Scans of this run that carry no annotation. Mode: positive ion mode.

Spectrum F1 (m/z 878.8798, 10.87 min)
876.0094 (4), 861.7869 (8), 633.5797 (2), 607.5596 (7), 605.5460 (95), 603.6197 (2), 579.5300 (95), 577.5150 (100), 575.6791 (2), 551.4996 (5), 549.4847 (4), 341.3032 (2), 313.2718 (2), 267.2663 (2), 265.2513 (4), 247.2407 (1), 239.2356 (3)

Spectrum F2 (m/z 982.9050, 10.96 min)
979.7403 (6), 965.8493 (96), 947.8358 (8), 897.7830 (7), 709.6134 (16), 687.6248 (11), 685.6088 (100), 683.5944 (90), 681.5768 (28), 659.5955 (12), 657.5778 (3), 655.5610 (8), 633.5807 (5), 631.5605 (4), 627.5302 (10), 605.5470 (21), 603.5331 (10), 601.5116 (40), 599.5013 (50), 577.5162 (12), 343.2973 (3)

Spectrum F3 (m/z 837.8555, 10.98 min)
820.7803 (18), 592.5700 (9), 591.5697 (3), 578.5187 (16), 577.5162 (7), 566.5547 (6), 565.5504 (3), 564.5402 (100), 563.5370 (50), 552.5035 (5), 551.5012 (3), 550.4890 (3), 549.4824 (1), 538.5249 (42), 537.5213 (23), 536.5090 (1)

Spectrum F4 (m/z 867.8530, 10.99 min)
864.9958 (5), 580.5361 (100), 579.5320 (52)

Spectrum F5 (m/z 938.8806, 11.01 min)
935.8494 (1), 921.8212 (59), 681.5711 (2), 679.5558 (1), 655.5603 (3), 653.5424 (6), 652.5381 (2), 651.5298 (21), 641.5845 (3), 639.5669 (46), 637.5477 (5), 627.5287 (1), 611.5377 (2), 601.5131 (5), 599.4987 (3), 591.5678 (100), 589.5522 (8), 565.5560 (4), 563.5396 (3), 339.2875 (1), 313.2513 (4), 295.2418 (1)

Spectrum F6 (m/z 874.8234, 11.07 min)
872.0229 (5), 857.8600 (1), 857.7612 (10), 856.7832 (1), 631.5743 (1), 617.5473 (27), 605.5565 (1), 603.5303 (100), 601.6128 (2), 601.5172 (32), 591.5321 (12), 589.5165 (36), 577.5164 (35), 576.5042 (1), 575.4976 (63), 268.2995 (1), 265.2490 (1), 263.2399 (1), 254.2886 (2)

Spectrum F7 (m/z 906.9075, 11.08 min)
903.9471 (3), 889.8214 (4), 661.6104 (3), 635.5932 (3), 633.5795 (37), 607.5624 (73), 605.5479 (100), 603.6221 (2), 579.5328 (10), 577.5173 (36), 551.5022 (2), 549.4868 (5), 341.3036 (1), 267.2685 (2), 265.2525 (2)

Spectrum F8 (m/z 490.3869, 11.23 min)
490.3936 (100), 473.3468 (39), 370.3549 (44), 369.3360 (10), 310.2112 (11), 161.0919 (9), 100.1136 (84), 83.0986 (5), 83.0917 (18)

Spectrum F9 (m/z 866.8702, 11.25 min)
849.8132 (23), 607.5509 (2), 606.5464 (1), 595.5956 (3), 594.5834 (2), 593.5746 (100), 592.5710 (81), 591.5684 (22), 581.5351 (3), 580.5322 (2), 579.5261 (26), 578.5206 (14), 577.5169 (3), 567.5593 (49), 566.5551 (46), 565.5494 (25), 564.5405 (11), 563.5428 (3), 537.5194 (2)

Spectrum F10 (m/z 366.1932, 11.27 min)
366.1944 (29), 306.2209 (1), 305.2041 (1), 286.8871 (3), 280.1887 (4), 279.1878 (9), 279.0921 (100), 223.1104 (8), 201.0435 (17), 138.0319 (3), 102.0902 (3), 88.1128 (62), 84.0831 (2)

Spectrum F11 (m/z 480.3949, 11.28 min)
480.3932 (94), 445.1569 (3), 414.2569 (3), 372.9694 (2), 90.1238 (1), 90.1154 (1), 89.1159 (36), 88.1126 (100)

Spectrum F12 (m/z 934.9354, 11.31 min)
931.8934 (3), 917.8478 (4), 689.6407 (6), 663.6266 (5), 661.6095 (80), 635.5940 (100), 633.5785 (57), 607.5623 (6), 605.5475 (45), 579.5313 (7), 577.5164 (76), 551.5004 (10), 549.4847 (9), 265.2516 (2)

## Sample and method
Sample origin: Homo sapiens
Material: plasma
Study: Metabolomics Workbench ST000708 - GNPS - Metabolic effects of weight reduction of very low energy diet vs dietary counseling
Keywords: Metabolomics Workbench, ST000708, MS analysis
Repository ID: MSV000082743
